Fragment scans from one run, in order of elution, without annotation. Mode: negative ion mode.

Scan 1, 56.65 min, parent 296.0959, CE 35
  253.126 100
  251.136 6
  248.094 9
  235.185 5
  234.076 14
  188.960 18
  186.109 4
  165.109 8
  160.011 6
  147.956 5
  120.969 6

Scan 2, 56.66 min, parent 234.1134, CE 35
  164.028 100
  147.035 10

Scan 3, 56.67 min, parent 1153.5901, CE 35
  1136.552 85
  1135.565 100
  642.315 5
  625.377 4
  624.368 10

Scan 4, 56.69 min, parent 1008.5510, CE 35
  990.515 14
  946.903 4
  879.489 22
  878.645 5
  877.544 9
  833.558 5
  784.586 28
  671.531 17
  667.395 100
  654.442 15
  649.492 5
  543.452 8
  538.381 6
  353.288 7

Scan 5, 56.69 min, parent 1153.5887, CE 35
  1135.560 100
  624.323 6

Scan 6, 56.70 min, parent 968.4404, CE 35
  950.509 27
  924.618 6
  839.411 100
  724.407 26
  409.232 6

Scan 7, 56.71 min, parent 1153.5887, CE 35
  1136.554 66
  1135.533 100
  810.535 5
  642.432 4
  624.333 12

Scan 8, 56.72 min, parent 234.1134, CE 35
  164.002 100
  146.957 12

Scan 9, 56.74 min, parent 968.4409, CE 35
  950.469 36
  906.462 5
  839.505 100
  724.369 22
  409.233 4

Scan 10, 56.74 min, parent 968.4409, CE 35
  951.487 18
  950.472 33
  924.471 6
  907.533 5
  840.457 53
  839.419 100
  725.385 10
  724.365 20
  409.211 5

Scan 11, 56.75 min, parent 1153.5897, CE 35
  1135.564 100
  624.336 7

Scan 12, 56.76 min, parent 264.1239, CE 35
  220.118 28
  164.040 39
  146.941 47
  116.007 100

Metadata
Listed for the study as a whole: food metagenome, blank sample
Acquired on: LTQ-FT (Thermo Fisher Scientific)
Run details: food: Cheese (Parmesan); organism: food metagenome
Title: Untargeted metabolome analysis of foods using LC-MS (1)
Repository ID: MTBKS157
